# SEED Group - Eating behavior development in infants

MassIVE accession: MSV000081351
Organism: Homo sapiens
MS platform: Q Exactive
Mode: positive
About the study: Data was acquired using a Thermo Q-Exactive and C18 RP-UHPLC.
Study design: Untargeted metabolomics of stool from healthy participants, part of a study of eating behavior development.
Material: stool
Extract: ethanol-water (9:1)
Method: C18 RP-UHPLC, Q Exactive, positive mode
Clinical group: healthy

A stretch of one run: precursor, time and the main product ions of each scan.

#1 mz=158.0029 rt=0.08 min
[55.935, 76]
[72.937, 17]
[78.997, 110]
[84.960, 14]
[88.968, 23]
[90.948, 16]
[97.008, 411]
[106.992, 496]
[107.950, 15]
[111.968, 17]
[112.112, 18]
[125.003, 1000]
[125.961, 19]
[128.951, 86]
[135.945, 46]
[146.961, 47]
[153.956, 24]
[158.003, 18]

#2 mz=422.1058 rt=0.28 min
[78.956, 14]
[94.930, 37]
[120.945, 6]
[132.987, 13]
[148.961, 26]
[150.977, 11]
[154.969, 20]
[164.935, 60]
[166.950, 5]
[184.045, 10]
[184.095, 10]
[186.917, 14]
[200.023, 13]
[204.987, 69]
[210.986, 10]
[220.961, 179]
[222.014, 11]
[222.998, 160]
[226.963, 15]
[237.013, 35]
[237.987, 10]
[238.972, 359]
[258.981, 9]
[302.969, 12]
[404.994, 15]
[422.106, 1000]

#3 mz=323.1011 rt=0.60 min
[56.965, 24]
[57.034, 30]
[70.065, 30]
[72.081, 19]
[83.049, 35]
[86.097, 22]
[88.039, 20]
[99.044, 14]
[100.991, 19]
[101.060, 21]
[116.070, 17]
[119.002, 28]
[120.081, 18]
[127.039, 34]
[142.123, 16]
[145.017, 24]
[158.096, 35]
[163.028, 156]
[176.107, 242]
[180.088, 48]
[181.038, 27]
[189.043, 100]
[197.067, 19]
[207.054, 194]
[233.070, 274]
[251.080, 136]
[277.096, 1000]
[278.099, 58]

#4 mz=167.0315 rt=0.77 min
[56.965, 1000]
[72.960, 14]
[74.976, 151]
[81.034, 34]
[83.060, 14]
[84.960, 612]
[92.986, 22]
[97.991, 46]
[102.970, 124]
[109.028, 16]
[110.012, 39]
[116.002, 23]
[116.986, 15]
[117.038, 15]
[119.018, 13]
[120.081, 124]
[120.981, 53]
[121.084, 22]
[125.071, 31]
[125.986, 17]
[126.044, 38]
[126.055, 43]
[139.051, 46]
[143.997, 29]
[144.981, 69]
[146.041, 46]
[161.012, 13]
[162.991, 201]

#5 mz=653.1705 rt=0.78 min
[62.982, 464]
[138.055, 35]
[161.019, 152]
[171.003, 60]
[185.043, 29]
[189.013, 156]
[195.063, 72]
[201.007, 28]
[235.055, 923]
[236.060, 60]
[244.971, 1000]
[262.981, 118]
[291.013, 291]
[299.017, 32]
[309.026, 69]
[317.028, 83]
[327.013, 158]
[343.007, 357]
[352.993, 157]
[361.021, 98]
[371.003, 327]
[389.049, 78]
[399.034, 80]
[407.061, 78]
[417.044, 425]
[418.049, 32]
[435.054, 56]
[463.085, 211]

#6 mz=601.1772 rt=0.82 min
[56.965, 60]
[175.027, 42]
[182.996, 196]
[193.017, 232]
[201.007, 1000]
[203.102, 40]
[211.028, 191]
[219.018, 361]
[238.036, 109]
[239.022, 124]
[256.048, 41]
[257.032, 152]
[269.069, 48]
[283.048, 42]
[291.017, 113]
[301.038, 99]
[309.028, 381]
[311.042, 48]
[312.140, 54]
[319.048, 79]
[327.038, 64]
[327.075, 78]
[329.034, 46]
[337.059, 117]
[347.044, 625]
[355.070, 365]
[365.055, 107]
[373.083, 78]

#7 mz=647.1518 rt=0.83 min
[62.982, 515]
[149.021, 355]
[195.063, 641]
[231.022, 242]
[235.055, 817]
[259.015, 236]
[267.020, 585]
[285.001, 217]
[285.032, 728]
[295.017, 248]
[297.092, 234]
[303.006, 301]
[303.122, 370]
[311.011, 507]
[319.981, 337]
[329.022, 227]
[339.006, 223]
[339.043, 696]
[357.056, 502]
[359.995, 240]
[364.986, 530]
[385.049, 337]
[393.017, 220]
[401.044, 359]
[411.028, 868]
[429.038, 341]
[457.069, 1000]
[475.080, 921]

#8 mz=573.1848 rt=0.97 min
[56.965, 111]
[101.071, 14]
[103.007, 16]
[139.006, 17]
[157.018, 51]
[164.987, 27]
[175.028, 40]
[182.996, 157]
[201.007, 1000]
[202.011, 28]
[219.018, 359]
[235.056, 26]
[247.049, 20]
[255.053, 16]
[265.039, 34]
[269.069, 56]
[281.032, 17]
[283.049, 28]
[291.017, 128]
[309.028, 375]
[310.031, 22]
[311.043, 26]
[327.038, 42]
[327.076, 99]
[337.059, 59]
[345.087, 28]
[355.070, 151]
[373.080, 23]

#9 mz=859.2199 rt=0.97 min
[62.982, 704]
[138.055, 109]
[143.042, 54]
[145.024, 105]
[149.021, 77]
[189.013, 1000]
[190.015, 51]
[195.063, 205]
[213.074, 110]
[216.105, 47]
[235.055, 963]
[278.947, 102]
[332.994, 836]
[360.986, 173]
[382.401, 57]
[386.966, 588]
[387.974, 77]
[399.819, 53]
[404.977, 99]
[433.010, 934]
[451.020, 279]
[479.052, 337]
[497.060, 117]
[559.038, 78]
[605.613, 56]
[632.753, 62]
[633.898, 56]
[750.358, 64]

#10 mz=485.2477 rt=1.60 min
[70.065, 26]
[238.105, 186]
[239.109, 16]
[268.116, 39]
[269.119, 17]
[270.131, 1000]
[271.113, 241]

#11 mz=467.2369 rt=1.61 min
[70.066, 12]
[84.044, 11]
[89.060, 16]
[136.076, 12]
[192.102, 14]
[238.105, 1000]
[239.109, 45]
[250.105, 27]
[251.137, 14]
[252.121, 688]
[253.124, 29]
[305.157, 27]

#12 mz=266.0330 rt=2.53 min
[56.965, 117]
[72.081, 21]
[82.065, 30]
[83.049, 27]
[84.081, 20]
[84.960, 195]
[86.096, 25]
[102.970, 34]
[103.075, 20]
[122.096, 20]
[127.039, 38]
[138.023, 29]
[138.091, 20]
[146.096, 21]
[150.023, 38]
[156.033, 33]
[160.112, 25]
[168.033, 70]
[176.038, 45]
[194.049, 1000]
[195.052, 40]
[212.059, 417]
[213.063, 20]
[220.134, 26]
[222.044, 183]
[238.039, 79]
[240.054, 58]
[256.049, 117]

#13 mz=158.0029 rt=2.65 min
[55.935, 11]
[56.965, 13]
[78.997, 84]
[79.054, 13]
[84.081, 12]
[97.008, 436]
[97.065, 12]
[106.992, 422]
[112.076, 13]
[112.112, 13]
[125.002, 1000]
[128.951, 13]
[148.018, 13]
[158.003, 14]

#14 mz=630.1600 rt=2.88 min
[56.965, 77]
[70.065, 42]
[72.081, 13]
[75.044, 12]
[83.049, 13]
[86.096, 31]
[89.060, 17]
[126.055, 13]
[133.086, 12]
[136.076, 13]
[138.023, 41]
[138.055, 21]
[142.123, 15]
[154.086, 12]
[156.033, 38]
[166.054, 12]
[184.064, 42]
[192.033, 16]
[210.044, 200]
[228.054, 548]
[229.057, 21]
[246.065, 75]
[254.033, 13]
[272.043, 29]
[345.112, 1000]
[346.116, 67]
[371.090, 24]
[389.102, 93]

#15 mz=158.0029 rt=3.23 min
[56.965, 11]
[78.997, 81]
[97.008, 430]
[106.992, 431]
[112.076, 14]
[112.112, 13]
[125.002, 1000]
[130.008, 10]
[148.019, 14]
[158.003, 17]

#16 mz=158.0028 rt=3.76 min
[78.997, 81]
[97.008, 427]
[106.992, 428]
[112.112, 12]
[125.002, 1000]
[130.008, 11]
[148.018, 18]
[158.003, 17]

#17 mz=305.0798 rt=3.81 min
[56.965, 263]
[81.070, 28]
[86.096, 22]
[107.086, 30]
[109.101, 24]
[138.023, 454]
[156.033, 592]
[174.044, 52]
[175.028, 54]
[182.012, 46]
[194.085, 43]
[200.023, 198]
[205.091, 21]
[210.080, 48]
[212.096, 149]
[218.033, 53]
[220.064, 41]
[227.104, 27]
[230.106, 24]
[238.075, 343]
[254.070, 183]
[256.085, 1000]
[257.089, 45]
[272.080, 98]
[274.096, 186]
[282.064, 252]
[300.075, 380]
[301.077, 22]

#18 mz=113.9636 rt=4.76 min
[56.965, 11]
[60.958, 18]
[62.024, 38]
[70.029, 52]
[71.029, 1000]
[72.937, 125]
[80.035, 204]
[81.014, 12]
[84.960, 13]
[90.020, 14]
[90.948, 59]
[96.008, 37]
[96.081, 16]
[100.024, 48]
[108.958, 13]
[113.964, 20]

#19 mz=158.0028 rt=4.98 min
[56.965, 16]
[57.070, 12]
[69.070, 11]
[78.997, 78]
[84.081, 13]
[84.960, 12]
[86.097, 18]
[97.008, 433]
[97.065, 14]
[98.096, 13]
[102.091, 35]
[106.992, 412]
[112.076, 25]
[112.112, 48]
[120.024, 11]
[125.003, 1000]
[128.951, 11]
[130.008, 11]
[148.018, 19]
[158.003, 18]

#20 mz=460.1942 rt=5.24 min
[89.060, 13]
[337.112, 34]
[355.124, 20]
[373.136, 218]
[374.139, 17]
[391.147, 1000]
[392.150, 78]
[396.152, 63]
[409.157, 109]
[414.162, 162]
[415.165, 16]

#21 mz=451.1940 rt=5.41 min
[81.070, 21]
[89.060, 18]
[95.086, 23]
[107.085, 14]
[109.101, 15]
[119.086, 14]
[121.101, 14]
[126.022, 13]
[149.132, 12]
[331.187, 22]
[351.128, 40]
[369.141, 52]
[387.151, 322]
[388.154, 34]
[391.209, 60]
[405.162, 1000]
[406.165, 79]
[410.167, 58]
[423.173, 125]
[427.143, 18]
[428.179, 155]
[429.180, 19]
[446.190, 61]

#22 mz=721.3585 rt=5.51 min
[57.070, 21]
[71.086, 33]
[79.054, 21]
[81.070, 23]
[87.044, 30]
[89.060, 126]
[95.086, 35]
[109.101, 27]
[133.086, 62]
[232.980, 37]
[250.990, 78]
[299.138, 49]
[301.144, 21]
[351.127, 34]
[369.140, 42]
[386.290, 60]
[387.151, 478]
[387.292, 22]
[388.155, 40]
[405.162, 1000]
[406.165, 80]
[423.172, 105]
[447.187, 34]
[583.349, 95]
[601.361, 126]
[602.362, 24]
[681.315, 22]
[699.330, 42]

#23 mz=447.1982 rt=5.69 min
[81.070, 14]
[93.070, 12]
[95.086, 22]
[107.085, 12]
[109.101, 21]
[119.086, 12]
[121.101, 14]
[133.101, 13]
[135.117, 16]
[164.092, 12]
[189.163, 14]
[249.185, 29]
[250.188, 14]
[277.005, 12]
[365.144, 88]
[383.156, 134]
[392.162, 124]
[392.664, 69]
[401.167, 855]
[401.668, 80]
[402.170, 79]
[410.172, 27]
[412.674, 16]
[419.177, 1000]
[420.181, 92]
[424.181, 25]
[437.188, 93]
[442.193, 42]

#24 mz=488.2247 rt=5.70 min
[231.174, 15]
[291.194, 10]
[365.143, 52]
[383.155, 56]
[401.167, 418]
[402.170, 36]
[419.177, 1000]
[420.180, 85]
[424.182, 47]
[437.188, 95]
[442.193, 110]
[443.196, 11]

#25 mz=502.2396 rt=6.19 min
[87.044, 17]
[89.060, 24]
[95.085, 12]
[133.086, 17]
[379.159, 55]
[397.172, 153]
[397.289, 19]
[398.175, 16]
[415.183, 1000]
[416.186, 85]
[433.193, 337]
[434.196, 29]
[438.199, 34]
[451.203, 24]
[456.208, 19]

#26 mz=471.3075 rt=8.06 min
[62.982, 904]
[67.055, 11]
[81.070, 12]
[83.085, 10]
[88.997, 21]
[95.085, 12]
[98.984, 32]
[100.075, 50]
[109.101, 12]
[117.029, 151]
[120.966, 31]
[121.101, 10]
[145.024, 208]
[171.138, 13]
[189.013, 1000]
[190.016, 33]
[227.200, 29]
[289.153, 30]
[303.132, 27]
[327.226, 86]
[453.318, 26]

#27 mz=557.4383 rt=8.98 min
[51.962, 58]
[65.046, 57]
[166.875, 63]
[171.141, 57]
[227.201, 103]
[312.207, 73]
[322.995, 67]
[346.182, 68]
[378.367, 64]
[538.622, 78]
[557.443, 1000]

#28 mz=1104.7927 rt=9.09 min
[57.070, 23]
[71.049, 10]
[71.086, 23]
[73.065, 21]
[79.055, 13]
[81.070, 25]
[85.101, 18]
[87.044, 15]
[89.060, 76]
[95.085, 24]
[109.101, 18]
[133.086, 16]
[171.137, 47]
[197.185, 13]
[199.169, 316]
[227.201, 1000]
[228.204, 67]
[233.152, 12]
[255.232, 254]
[271.226, 17]
[283.262, 25]

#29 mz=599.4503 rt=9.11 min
[287.146, 13]
[599.449, 1000]

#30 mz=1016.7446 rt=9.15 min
[57.070, 22]
[71.086, 16]
[81.070, 11]
[85.101, 12]
[89.060, 29]
[95.086, 22]
[133.086, 12]
[199.169, 180]
[227.201, 1000]
[228.204, 52]
[255.232, 167]
[271.227, 13]

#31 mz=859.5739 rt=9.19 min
[57.034, 40]
[59.050, 114]
[89.060, 61]
[126.867, 51]
[167.085, 57]
[171.021, 53]
[176.106, 57]
[227.201, 78]
[275.110, 83]
[319.136, 107]
[363.165, 105]
[413.251, 63]
[457.275, 67]
[572.893, 65]
[859.574, 1000]

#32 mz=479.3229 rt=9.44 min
[55.041, 30]
[70.930, 30]
[98.984, 206]
[106.844, 30]
[108.969, 35]
[124.937, 331]
[311.135, 115]
[479.323, 1000]
